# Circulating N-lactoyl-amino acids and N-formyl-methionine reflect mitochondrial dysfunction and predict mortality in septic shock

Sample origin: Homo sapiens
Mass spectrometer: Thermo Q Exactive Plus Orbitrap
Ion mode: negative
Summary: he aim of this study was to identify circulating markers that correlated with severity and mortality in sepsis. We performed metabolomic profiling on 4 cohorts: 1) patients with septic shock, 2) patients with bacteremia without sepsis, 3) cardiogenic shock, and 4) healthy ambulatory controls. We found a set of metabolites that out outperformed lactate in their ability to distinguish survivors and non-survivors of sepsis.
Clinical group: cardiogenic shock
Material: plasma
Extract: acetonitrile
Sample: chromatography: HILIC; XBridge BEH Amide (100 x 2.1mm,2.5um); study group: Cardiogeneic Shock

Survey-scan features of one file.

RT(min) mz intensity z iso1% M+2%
1.53 774.544 3.4e5 1 49 -
1.53 823.561 3.4e5 - - -
1.53 788.523 2.9e5 - - -
1.53 772.529 2.9e5 1 49 -
1.53 825.580 2.4e5 - - -
1.53 368.281 2.3e5 - - -
1.53 814.561 2.2e5 1 49 -
1.53 591.464 1.9e5 1 44 -
1.53 473.364 1.9e5 1 50 -
1.53 187.055 1.7e5 - - -
1.53 220.147 1.6e5 - - -
1.53 229.181 1.6e5 - - -
1.53 577.485 1.5e5 - - -
1.53 517.390 1.0e5 - - -
1.53 443.317 1.0e5 - - -
1.53 433.333 8.6e4 - - -
1.53 152.986 8.4e4 - - -
1.53 266.067 7.7e4 - - -
1.53 207.103 7.6e4 - - -
1.53 93.848 5.7e4 - - -
1.53 491.375 4.9e4 - - -
1.55 150.056 6.7e5 - - -
1.55 163.077 6.4e5 1 11 -
1.55 284.223 6.2e5 1 19 -
1.55 750.545 5.9e5 1 45 10
1.55 229.534 4.3e5 2 27 -
1.55 173.072 4.0e5 - - -
1.55 342.265 3.3e5 - - -
1.55 90.734 2.8e5 - - -
1.55 191.108 2.3e5 - - -
1.55 137.077 2.0e5 - - -
1.55 147.118 1.7e5 - - -
1.55 830.591 1.5e5 1 42 -
1.55 90.845 1.2e5 - - -
1.55 181.124 1.2e5 - - -
1.55 557.363 1.2e5 - - -
1.55 227.166 1.2e5 - - -
1.55 195.033 1.1e5 - - -
1.55 363.218 9.6e4 - - -
1.55 299.150 9.4e4 - - -
1.55 519.406 6.7e4 - - -
1.55 90.732 6.0e4 - - -
1.55 171.020 4.3e4 - - -
1.57 135.056 7.8e5 1 9 -
1.57 280.612 4.3e5 2 35 -
1.57 801.576 4.1e5 1 19 16
1.57 216.034 2.8e5 - - -
1.57 385.169 2.0e5 - - -
1.57 827.596 1.9e5 1 57 -
1.57 171.012 1.7e5 - - -
1.57 489.323 1.3e5 - - -
1.57 802.562 1.2e5 1 58 -
1.57 545.204 1.1e5 - - -
1.57 804.575 1.0e5 - - -
1.57 249.046 9.8e4 - - -
1.57 90.958 8.8e4 - - -
1.57 236.002 5.6e4 - - -
1.59 232.059 3.6e5 2 23 -
1.59 790.563 2.7e5 1 45 -
1.59 194.046 2.6e5 - - -
1.59 387.185 2.0e5 - - -
1.59 792.577 1.5e5 1 42 -
1.59 108.022 1.5e5 - - -
1.59 247.073 1.4e5 - - -
1.59 219.078 1.1e5 - - -
1.59 227.997 9.9e4 - - -
1.59 195.103 9.2e4 - - -
1.59 111.045 8.9e4 - - -
1.59 112.040 7.4e4 - - -
1.59 286.622 6.9e4 - - -
1.59 427.286 6.7e4 - - -
1.59 120.046 6.5e4 - - -
1.61 163.040 7.5e5 - - -
1.61 315.254 6.3e5 1 20 -
1.61 507.273 5.9e5 - - -
1.61 121.102 5.6e5 - - -
1.61 380.118 4.9e5 - - -
1.61 861.550 4.8e5 1 44 -
1.61 211.134 4.8e5 - - -
1.61 857.519 4.6e5 1 43 -
1.61 431.317 3.6e5 - - -
1.61 155.108 3.5e5 - - -
1.61 253.145 3.5e5 - - -
1.61 883.534 3.3e5 - - -
1.61 128.035 3.0e5 - - -
1.61 189.096 3.0e5 - - -
1.61 833.519 2.8e5 1 48 -
1.61 325.202 2.2e5 - - -
1.61 483.274 2.1e5 - - -
1.61 537.416 1.9e5 1 36 -
1.61 835.533 1.6e5 - - -
1.61 247.083 1.6e5 - - -
1.61 278.607 1.6e5 - - -
1.61 313.239 1.5e5 - - -
1.61 181.087 1.4e5 - - -
1.61 224.971 1.3e5 - - -
1.61 457.154 1.2e5 - - -
1.61 156.013 1.0e5 - - -
1.61 361.202 9.8e4 - - -
1.61 443.175 9.8e4 - - -
1.61 91.056 9.5e4 - - -
1.61 327.218 7.8e4 - - -
1.61 254.073 7.0e4 - - -
1.61 179.072 5.0e4 - - -
1.61 154.051 4.9e4 - - -
1.63 759.566 6.1e5 1 50 -
1.63 761.582 5.7e5 1 41 -
1.63 221.083 3.5e5 - - -
1.63 453.177 3.5e5 - - -
1.63 129.049 3.1e5 - - -
1.63 173.118 2.4e5 - - -
1.63 199.134 2.3e5 - - -
1.63 733.551 2.3e5 - - -
1.63 233.067 2.2e5 - - -
1.63 183.103 2.1e5 - - -
1.63 859.533 2.0e5 - - -
1.63 109.041 1.9e5 - - -
1.63 237.539 1.6e5 - - -
1.63 425.255 1.4e5 - - -
1.63 574.886 1.3e5 - - -
1.63 425.201 1.3e5 - - -
1.63 149.024 1.2e5 - - -
1.63 197.049 1.1e5 - - -
1.63 208.976 9.7e4 - - -
1.63 747.567 9.1e4 - - -
1.63 869.675 8.4e4 - - -
1.63 445.296 8.4e4 - - -
1.63 744.565 8.1e4 - - -
1.63 123.057 4.4e4 - - -
1.63 94.030 4.1e4 - - -
1.65 423.239 4.6e5 1 27 -
1.65 85.030 3.4e5 - - -
1.65 329.234 3.2e5 1 16 -
1.65 445.191 3.0e5 1 20 -
1.65 138.056 1.4e5 - - -
1.65 787.597 1.4e5 - - -
1.65 439.374 1.3e5 - - -
1.65 424.198 1.0e5 - - -
1.65 427.217 9.3e4 - - -
1.65 538.352 9.3e4 - - -
1.65 288.620 9.1e4 - - -
1.65 887.621 7.9e4 1 65 -
1.65 886.619 7.8e4 - - -
1.65 315.147 5.7e4 - - -
1.65 577.374 5.3e4 - - -
1.65 134.061 5.1e4 - - -
1.65 464.314 3.9e4 - - -
1.67 211.059 4.2e5 1 9 -
1.67 493.281 1.2e5 - - -
1.67 336.160 1.0e5 - - -
1.67 282.992 9.8e4 - - -
1.67 537.251 9.0e4 - - -
1.67 85.066 7.2e4 - - -
1.67 213.186 5.7e4 - - -
1.67 227.033 4.6e4 - - -
1.67 249.008 4.1e4 - - -
1.69 602.347 6.5e5 1 35 -
1.69 85.005 5.4e5 - - -
1.69 297.125 3.6e5 1 15 -
1.69 253.135 2.7e5 1 19 -
1.69 565.363 2.0e5 - - -
1.69 223.170 1.7e5 - - -
1.69 626.346 1.3e5 - - -
1.69 604.361 1.3e5 - - -
1.69 397.223 1.2e5 - - -
1.69 585.352 9.7e4 - - -
1.69 585.331 9.3e4 - - -
1.69 128.072 8.0e4 - - -
1.69 652.421 6.8e4 - - -
1.69 392.230 4.4e4 - - -
1.71 563.347 4.0e5 1 27 -
1.71 510.253 2.1e5 - - -
1.71 650.404 1.5e5 - - -
1.71 583.338 1.5e5 - - -
1.71 568.362 1.4e5 - - -
1.71 648.389 1.4e5 1 36 -
1.71 526.294 8.6e4 - - -
1.71 506.323 8.1e4 - - -
1.71 458.004 8.0e4 - - -
1.73 328.162 7.6e5 2 35 -
1.73 561.331 5.1e5 1 32 -
1.73 557.321 4.9e5 1 31 -
1.73 480.310 4.7e5 1 26 -
1.73 449.255 4.3e5 1 25 -
1.73 524.278 4.1e5 1 27 -
1.73 624.388 3.0e5 1 30 -
1.73 581.321 2.5e5 - - -
1.73 556.326 2.0e5 - - -
1.73 540.331 1.7e5 1 25 -
1.73 516.155 1.1e5 - - -
1.73 300.200 1.0e5 - - -
1.73 512.250 8.7e4 - - -
1.73 504.309 8.1e4 - - -
1.73 370.135 5.5e4 - - -
1.75 500.279 7.5e5 1 30 -
1.75 255.631 6.0e5 2 34 -
1.75 478.295 4.3e5 1 23 -
1.75 262.070 3.7e5 - - -
1.75 129.031 2.9e5 - - -
1.75 552.331 2.3e5 1 38 -
